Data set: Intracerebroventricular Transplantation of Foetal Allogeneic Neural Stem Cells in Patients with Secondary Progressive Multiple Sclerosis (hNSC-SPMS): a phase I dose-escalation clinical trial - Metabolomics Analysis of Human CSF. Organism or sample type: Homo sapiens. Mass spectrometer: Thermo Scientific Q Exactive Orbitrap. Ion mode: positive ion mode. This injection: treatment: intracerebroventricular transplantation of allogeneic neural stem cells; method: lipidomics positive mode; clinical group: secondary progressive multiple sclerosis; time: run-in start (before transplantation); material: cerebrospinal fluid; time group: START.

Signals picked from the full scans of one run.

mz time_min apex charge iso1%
563.1645 2.51 6.1e4 - -
639.1616 2.51 6.1e4 - -
475.0031 2.53 2.9e5 1 35
850.2496 2.53 1.5e5 1 72
447.3464 2.53 1.5e5 1 33
491.0343 2.53 1.5e5 - -
507.0661 2.53 1.2e5 - -
261.1483 2.53 1.1e5 - -
658.2026 2.53 1.1e5 - -
700.2517 2.53 8.8e4 - -
803.5421 2.53 8.4e4 - -
695.1375 2.53 7.6e4 - -
190.0497 2.53 3.8e4 - -
251.2005 2.53 3.3e4 - -
429.2398 2.55 1.8e5 1 32
436.3419 2.55 1.5e5 1 30
651.1443 2.55 9.5e4 1 65
251.1276 2.55 9.5e4 - -
772.2905 2.55 8.8e4 - -
492.4046 2.55 7.8e4 - -
259.1902 2.55 6.6e4 - -
454.2924 2.55 5.6e4 - -
840.1546 2.55 4.5e4 - -
495.2694 2.55 4.4e4 - -
464.3730 2.55 4.3e4 - -
912.1945 2.55 4.3e4 - -
595.1564 2.60 7.3e4 - -
852.2261 2.60 5.9e4 - -
337.0749 2.60 3.8e4 - -
894.2534 2.60 3.2e4 - -
332.1193 2.60 2.5e4 - -
508.1897 2.62 7.3e4 - -
729.1869 2.64 6.9e4 - -
312.3259 2.64 5.9e4 - -
672.2175 2.64 4.1e4 - -
305.1100 2.64 2.6e4 - -
360.3235 2.66 2.5e5 1 21
647.1650 2.66 9.6e4 - -
321.3151 2.66 9.4e4 - -
669.1536 2.66 7.9e4 1 61
128.1072 2.66 2.6e4 - -
632.1922 2.68 1.2e5 1 30
368.4250 2.68 4.6e4 - -
441.2970 2.68 2.6e4 - -
781.1883 2.70 1.5e5 1 79
419.3154 2.70 1.4e5 1 30
671.2440 2.70 2.6e4 - -
154.0975 2.70 2.4e4 - -
157.0973 2.70 2.1e4 - -
226.1092 2.70 2.0e4 - -
285.0094 2.70 1.8e4 - -
780.1896 2.73 8.9e4 - -
399.3466 2.73 2.7e4 - -
477.3684 2.73 2.3e4 - -
413.0899 2.73 2.1e4 - -
404.9929 2.73 2.0e4 - -
614.1647 2.75 3.7e4 - -
366.3732 2.77 1.1e5 1 22
803.2063 2.77 6.8e4 1 65
433.3314 2.77 5.0e4 - -
745.1533 2.77 5.0e4 1 54
208.1334 2.77 1.8e4 - -
186.9955 2.79 1.8e5 - -
329.0068 2.79 9.8e4 - -
433.0045 2.79 8.2e4 - -
262.9816 2.79 7.0e4 - -
344.9851 2.79 6.7e4 - -
521.1834 2.79 5.2e4 1 37
767.1352 2.79 3.5e4 - -
154.1202 2.79 3.2e4 - -
273.1672 2.79 3.1e4 - -
583.2074 2.79 3.0e4 - -
261.1306 2.79 2.5e4 - -
140.1045 2.79 2.2e4 - -
250.1777 2.79 2.2e4 - -
716.2289 2.81 2.4e5 1 62
891.2774 2.81 2.3e5 1 78
850.2507 2.81 1.7e5 - -
851.2513 2.81 1.5e5 1 76
757.2553 2.81 1.5e5 1 68
206.1751 2.81 2.2e4 - -
168.1132 2.81 1.8e4 - -
183.1130 2.81 1.8e4 - -
344.1044 2.81 1.7e4 - -
172.0969 2.81 1.7e4 - -
953.2230 2.83 4.8e4 1 77
912.1963 2.83 4.3e4 1 92
340.3576 2.83 4.2e4 - -
598.2001 2.83 2.6e4 - -
459.2852 2.83 2.2e4 - -
424.2173 2.83 2.0e4 - -
170.1652 2.83 1.8e4 - -
507.2858 2.83 1.6e4 - -
447.3468 2.86 2.0e5 1 31
473.2648 2.86 7.0e4 1 25
505.4002 2.86 6.4e4 1 39
469.3288 2.86 3.2e4 - -
519.3434 2.86 2.8e4 - -
445.2332 2.86 1.7e4 - -
451.3446 2.86 1.5e4 - -
685.1852 2.88 3.8e4 - -
425.3627 2.88 2.6e4 - -
461.3622 2.90 1.9e4 - -
226.1438 2.90 1.5e4 - -
167.0485 2.92 3.5e4 - -
597.1347 2.92 2.5e4 - -
655.1941 2.92 2.5e4 - -
721.5066 2.94 2.2e5 - -
750.5580 2.94 6.9e4 - -
182.0664 2.94 2.0e4 - -
475.0943 2.94 1.5e4 - -
222.1240 2.96 3.2e4 - -
160.1333 2.96 1.5e4 - -
346.1261 2.99 1.2e5 - -
142.0350 2.99 6.2e4 - -
221.0872 2.99 5.5e4 - -
185.0858 2.99 5.1e4 - -
176.9831 2.99 4.1e4 - -
206.0275 2.99 3.5e4 - -
348.1235 2.99 2.4e4 - -
163.0635 2.99 2.4e4 - -
361.0414 2.99 2.3e4 - -
183.0480 2.99 2.1e4 - -
452.3946 2.99 1.7e4 - -
205.1105 3.01 2.2e5 - -
218.1065 3.01 1.0e5 - -
322.9900 3.01 4.2e4 - -
199.0391 3.01 4.2e4 - -
223.1212 3.01 4.0e4 - -
394.3462 3.01 3.7e4 - -
195.0542 3.01 2.7e4 - -
305.0750 3.01 2.7e4 - -
242.1237 3.01 2.7e4 - -
198.9891 3.01 2.7e4 - -
264.1359 3.01 1.9e4 - -
199.9991 3.03 1.9e5 - -
265.1681 3.03 1.3e5 - -
158.0127 3.03 8.9e4 - -
241.0360 3.03 7.7e4 - -
260.1535 3.03 6.8e4 - -
201.0631 3.03 5.6e4 - -
158.0490 3.03 5.5e4 - -
179.0765 3.03 5.4e4 - -
216.0909 3.03 4.5e4 - -
202.1289 3.03 3.7e4 - -
285.0664 3.03 3.4e4 - -
221.1599 3.03 3.3e4 - -
222.0051 3.03 3.1e4 - -
319.0916 3.03 2.5e4 - -
369.0673 3.03 2.4e4 - -
317.0222 3.03 2.2e4 - -
202.0561 3.03 2.1e4 - -
175.9854 3.03 1.9e4 - -
277.0082 3.03 1.8e4 - -
338.9678 3.03 1.7e4 - -
342.0713 3.05 9.3e4 - -
760.5847 3.05 8.6e4 - -
241.1228 3.05 4.4e4 - -
284.0465 3.05 3.3e4 - -
180.9784 3.05 3.3e4 - -
282.0136 3.05 2.9e4 - -
183.0115 3.05 2.5e4 - -
186.0857 3.05 2.3e4 - -
162.0666 3.05 2.1e4 - -
221.1235 3.07 2.5e5 - -
204.1138 3.07 1.5e5 1 19
326.0937 3.07 1.2e5 1 33
177.0799 3.07 6.0e4 - -
325.0232 3.07 3.3e4 - -
222.0924 3.07 2.8e4 - -
228.0828 3.07 2.6e4 - -
205.0671 3.07 2.6e4 - -
240.9865 3.07 2.4e4 - -
361.1021 3.10 1.8e5 1 24
303.0777 3.10 1.1e5 - -
201.0972 3.10 5.8e4 - -
247.1140 3.10 5.5e4 - -
260.0807 3.10 5.1e4 - -
303.1140 3.10 4.2e4 - -
219.1269 3.10 3.5e4 - -
258.9977 3.10 2.6e4 - -
199.0013 3.12 1.3e5 - -
347.1214 3.12 9.2e4 - -
367.0702 3.12 7.7e4 1 34
301.0448 3.12 7.4e4 - -
261.1550 3.12 6.4e4 - -
200.9967 3.12 5.5e4 - -
184.0569 3.12 4.4e4 - -
199.0756 3.12 3.9e4 - -
321.0801 3.12 3.7e4 - -
522.5974 3.12 2.8e4 - -
265.1434 3.12 2.8e4 - -
377.0798 3.12 2.6e4 - -
166.0515 3.12 2.5e4 - -
358.0662 3.12 2.2e4 - -
140.9858 3.14 4.8e4 - -
279.1118 3.14 4.0e4 - -
200.0232 3.14 2.7e4 - -
280.1513 3.14 2.6e4 - -
217.0750 3.14 2.3e4 - -
266.1714 3.14 2.3e4 - -
358.0490 3.14 2.2e4 - -
161.0408 3.14 2.1e4 - -
177.0435 3.16 1.5e5 - -
319.0553 3.16 7.4e4 - -
261.1204 3.16 4.0e4 - -
304.0789 3.16 2.9e4 - -
266.1449 3.16 2.7e4 - -
300.0243 3.16 2.5e4 - -
198.0802 3.16 2.2e4 - -
343.0730 3.16 2.0e4 - -
721.5067 3.18 2.5e5 1 49
750.5584 3.18 1.2e5 1 48
680.4804 3.18 8.3e4 1 43
764.5740 3.18 4.9e4 - -
361.0775 3.18 2.6e4 - -
141.9834 3.18 2.6e4 - -
263.1453 3.20 1.0e5 - -
139.9879 3.20 5.3e4 - -
221.0988 3.20 3.4e4 - -
244.1146 3.20 2.9e4 - -
227.0562 3.20 2.3e4 - -
302.0481 3.20 2.0e4 - -
277.1328 3.20 1.6e4 - -
168.1133 3.20 1.6e4 - -
279.1481 3.23 1.9e5 - -
550.6288 3.23 1.2e5 1 42
512.5039 3.23 6.3e4 - -
218.0324 3.23 5.2e4 - -
258.1380 3.23 2.8e4 - -
348.0988 3.23 2.3e4 - -
156.0333 3.23 2.0e4 - -
180.0453 3.23 1.8e4 - -
344.1043 3.23 1.7e4 - -
244.0607 3.25 3.2e4 - -
347.0959 3.25 2.3e4 - -
237.0647 3.25 2.3e4 - -
203.0879 3.27 1.6e5 - -
219.0302 3.27 1.2e5 - -
345.0996 3.27 7.5e4 - -
610.1841 3.27 1.9e4 - -
162.0665 3.27 1.8e4 - -
496.3404 3.27 1.6e4 - -
205.0858 3.29 4.2e4 - -
219.0542 3.29 3.5e4 - -
346.1011 3.29 3.0e4 - -
201.1084 3.29 2.3e4 - -
321.0535 3.29 1.9e4 - -
218.0701 3.31 1.1e5 - -
540.5353 3.31 9.2e4 - -
220.0946 3.31 8.5e4 - -
217.1113 3.31 3.6e4 - -
181.0146 3.31 3.0e4 - -
303.0524 3.31 2.9e4 - -
200.0344 3.31 2.4e4 - -
217.0417 3.31 2.2e4 - -
187.0565 3.31 2.2e4 - -
219.0654 3.33 4.7e4 - -
337.0578 3.33 2.4e4 - -
221.1346 3.33 2.4e4 - -
220.0700 3.33 2.0e4 - -
579.5349 3.36 8.6e4 - -
175.0643 3.36 7.6e4 - -
237.1375 3.36 6.7e4 - -
235.1219 3.36 6.5e4 - -
614.5719 3.36 6.4e4 - -
263.0917 3.36 4.0e4 - -
277.1688 3.36 3.5e4 - -
203.0340 3.36 2.5e4 - -
161.0144 3.36 1.9e4 - -
568.5665 3.38 6.1e4 - -
237.1010 3.38 5.6e4 - -
601.4868 3.38 3.4e4 - -
656.5824 3.40 4.5e4 - -
203.0626 3.40 2.7e4 - -
176.0232 3.40 2.7e4 - -
279.1231 3.40 2.2e4 - -
221.0447 3.40 1.9e4 - -
230.1751 3.40 1.8e4 - -
607.5659 3.42 6.4e4 - -
642.6032 3.42 5.8e4 - -
279.1844 3.42 4.3e4 - -
341.3053 3.42 3.9e4 - -
144.1020 3.42 1.8e4 - -
647.4587 3.44 8.3e4 1 46
764.5737 3.44 3.7e4 - -
271.2267 3.44 2.2e4 - -
363.1566 3.46 5.2e4 - -
738.5910 3.46 2.7e4 1 65
266.1197 3.46 2.4e4 - -
457.1536 3.46 1.9e4 - -
1130.3153 3.49 5.8e4 - -
1128.3161 3.49 4.7e4 - -
471.2143 3.49 4.4e4 - -
394.3465 3.49 1.8e4 - -
1202.3344 3.51 3.8e4 - -
665.5688 3.51 2.1e4 - -
178.0501 3.51 2.1e4 - -
399.3467 3.51 1.9e4 - -
660.6140 3.53 1.2e5 1 57
727.6816 3.53 7.1e4 1 59
685.6360 3.53 2.7e4 - -
546.9557 3.55 6.8e4 - -
433.0047 3.55 6.4e4 - -
562.9294 3.55 3.3e4 - -
424.2174 3.55 3.0e4 - -
597.0108 3.55 2.7e4 - -
156.0421 3.55 2.2e4 - -
220.0277 3.55 1.8e4 - -
530.9818 3.57 8.6e4 - -
515.0078 3.57 6.6e4 - -
699.6500 3.57 2.8e4 - -
480.9265 3.57 2.6e4 - -
531.2721 3.57 2.5e4 - -
316.9204 3.57 2.4e4 - -
493.1008 3.57 2.1e4 - -
644.9324 3.57 2.1e4 - -
179.0478 3.57 2.0e4 - -
448.9785 3.59 8.5e4 - -
674.6295 3.59 4.7e4 1 50
239.0757 3.59 4.4e4 - -
694.9873 3.59 2.5e4 - -
657.6040 3.59 2.1e4 - -
381.1672 3.62 1.9e5 1 26
483.2719 3.62 8.0e4 - -
768.7071 3.62 6.3e4 - -
804.7107 3.62 5.6e4 1 65
401.2320 3.62 2.8e4 - -
457.1367 3.62 2.5e4 - -
610.1843 3.62 1.6e4 - -
441.2248 3.64 2.0e5 - -
769.6738 3.64 1.3e5 1 62
423.2141 3.64 1.0e5 - -
274.2740 3.64 6.8e4 - -
782.7230 3.64 5.1e4 - -
964.7386 3.64 3.4e4 - -
612.9845 3.64 3.4e4 - -
710.9614 3.64 2.2e4 - -
489.2249 3.66 1.0e5 1 35
796.7384 3.66 7.6e4 1 62
810.7540 3.66 6.9e4 1 55
822.7536 3.66 4.4e4 - -
848.7692 3.66 3.2e4 - -
453.2247 3.66 3.0e4 - -
559.4936 3.66 2.4e4 - -
457.1989 3.66 1.7e4 - -
206.1751 3.66 1.6e4 - -
198.2046 3.68 1.1e5 - -
824.7697 3.68 9.8e4 1 58
850.7848 3.68 4.3e4 1 65
230.1750 3.68 1.6e4 - -
776.2316 3.68 1.4e4 - -
151.0241 3.68 1.3e4 - -
902.8165 3.70 4.5e4 1 62
876.8007 3.70 4.0e4 - -
470.2536 3.70 1.3e4 - -
284.9724 3.73 1.9e5 - -
300.9463 3.73 8.7e4 - -
341.1748 3.73 7.7e4 - -
202.9694 3.73 7.1e4 - -
464.9526 3.73 6.8e4 - -
852.8005 3.73 5.1e4 - -
968.7689 3.73 4.8e4 1 73
218.9433 3.73 3.8e4 - -
628.9585 3.73 3.5e4 - -
136.9402 3.73 3.0e4 - -
382.9494 3.73 3.0e4 - -
351.0015 3.73 2.4e4 - -
270.0017 3.73 1.6e4 - -
679.0136 3.73 1.6e4 - -
706.2098 3.73 1.4e4 - -
286.9703 3.73 1.4e4 - -
322.3186 3.73 1.3e4 - -
442.2282 3.75 5.4e4 - -
170.1540 3.75 4.0e4 - -
720.4099 3.75 3.9e4 1 37
939.8646 3.75 3.4e4 - -
367.3764 3.75 1.8e4 - -
496.4207 3.75 1.6e4 - -
155.1179 3.75 1.4e4 - -
257.2667 3.77 1.9e5 - -
972.8987 3.77 6.6e4 1 71
366.9755 3.77 3.7e4 - -
441.1898 3.77 2.1e4 - -
493.4083 3.77 1.8e4 - -
768.4105 3.77 1.4e4 - -
937.8608 3.81 9.1e4 1 77
174.1489 3.81 1.7e4 - -
594.1578 3.81 1.4e4 - -
154.1227 3.81 1.4e4 - -
940.8651 3.81 1.3e4 - -
448.2693 3.83 9.1e4 - -
486.2757 3.83 5.5e4 - -
1116.9956 3.83 2.6e4 1 78
792.9642 3.83 1.3e4 - -
316.3211 3.86 3.9e4 - -
556.4418 3.86 1.3e4 - -
202.1801 3.88 2.4e4 - -
1285.1840 3.88 1.3e4 - -
241.1732 3.90 1.8e4 - -
